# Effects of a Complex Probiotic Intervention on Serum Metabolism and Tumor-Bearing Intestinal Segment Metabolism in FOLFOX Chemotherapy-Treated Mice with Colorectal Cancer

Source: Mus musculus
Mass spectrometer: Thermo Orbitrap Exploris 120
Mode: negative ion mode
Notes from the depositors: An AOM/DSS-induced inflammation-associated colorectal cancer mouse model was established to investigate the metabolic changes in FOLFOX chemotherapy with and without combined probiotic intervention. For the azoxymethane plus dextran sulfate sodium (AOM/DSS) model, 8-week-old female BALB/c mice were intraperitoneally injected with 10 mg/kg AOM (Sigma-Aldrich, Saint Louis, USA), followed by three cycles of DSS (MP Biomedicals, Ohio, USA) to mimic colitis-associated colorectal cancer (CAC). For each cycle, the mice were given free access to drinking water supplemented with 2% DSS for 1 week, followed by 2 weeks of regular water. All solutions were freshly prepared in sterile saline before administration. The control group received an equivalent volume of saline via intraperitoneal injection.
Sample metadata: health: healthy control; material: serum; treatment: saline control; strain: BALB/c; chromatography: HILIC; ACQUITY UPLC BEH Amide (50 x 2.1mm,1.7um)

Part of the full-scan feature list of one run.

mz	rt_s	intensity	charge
281.239	304	4.0e4	-
326.966	304	2.8e4	-
355.977	305	2.5e5	1
325.966	305	1.6e5	-
248.988	305	4.7e4	-
247.989	305	4.3e5	-
278.999	305	6.8e4	-
433.954	306	5.1e4	-
237.870	307	5.8e4	-
174.946	307	3.5e4	-
239.870	307	3.5e4	-
403.943	308	6.3e4	1
244.960	308	4.8e4	-
172.957	309	8.9e5	-
88.988	309	2.6e5	-
295.919	309	1.4e5	-
373.896	309	1.2e5	-
173.957	309	1.0e5	1
227.004	309	9.4e4	-
174.954	309	6.4e4	-
82.954	309	6.0e4	-
283.256	309	3.5e4	-
304.927	309	3.4e4	-
249.986	309	3.4e4	-
292.945	309	3.2e4	-
391.907	310	5.8e5	-
101.024	310	2.2e5	-
393.903	310	8.9e4	-
237.957	310	4.6e4	-
126.905	310	4.3e4	-
385.933	310	3.3e4	-
236.869	310	3.3e4	-
451.874	310	2.8e4	-
116.928	310	1.2e5	-
240.870	310	8.4e4	-
154.947	310	8.0e4	-
234.871	310	5.5e4	-
242.872	310	3.7e4	-
232.978	311	1.3e5	-
238.869	311	5.5e4	-
365.930	311	4.3e4	-
313.930	312	1.9e6	-
133.014	312	4.9e5	-
232.924	312	3.8e5	-
314.929	312	3.2e5	-
236.952	312	2.6e5	-
315.926	312	2.0e5	-
292.890	312	1.6e5	-
237.950	312	1.4e5	-
392.906	312	1.4e5	-
469.884	312	9.2e4	1
233.923	312	6.1e4	-
340.929	312	5.5e4	-
370.867	312	4.9e4	-
293.890	312	3.3e4	-
367.925	312	3.3e4	-
310.901	313	1.0e5	1
372.970	313	3.7e4	-
256.960	313	3.6e4	-
284.919	313	2.8e4	-
374.895	313	2.7e4	-
146.965	314	8.0e5	-
234.921	314	4.0e4	-
334.896	314	3.3e4	-
366.926	314	1.7e5	-
444.903	314	3.5e4	1
256.919	314	3.2e4	-
286.910	315	4.1e4	-
116.928	316	8.8e4	-
337.897	316	3.3e4	-
146.965	317	7.5e5	-
254.960	317	3.5e4	-
335.901	318	3.4e4	-
208.934	320	1.4e5	-
210.931	320	5.6e4	-
116.928	328	5.2e4	-
418.900	330	6.8e4	1
434.874	331	3.6e4	1
440.885	332	2.9e4	-
350.859	333	1.1e5	-
538.860	333	2.9e4	-
254.881	333	2.6e4	-
272.882	336	6.7e5	-
112.987	336	8.1e4	-
196.903	336	7.3e4	-
351.859	337	2.8e4	-
273.882	338	1.6e5	-
146.965	339	9.3e5	-
141.016	339	3.5e5	-
274.879	339	6.6e4	-
192.911	340	7.4e4	-
270.888	340	3.8e4	-
116.928	341	7.4e4	-
146.965	343	1.0e6	-
194.905	343	1.4e6	-
195.905	343	2.2e5	-
116.928	344	8.3e4	-
146.965	349	1.4e6	-
76.970	354	1.0e5	-
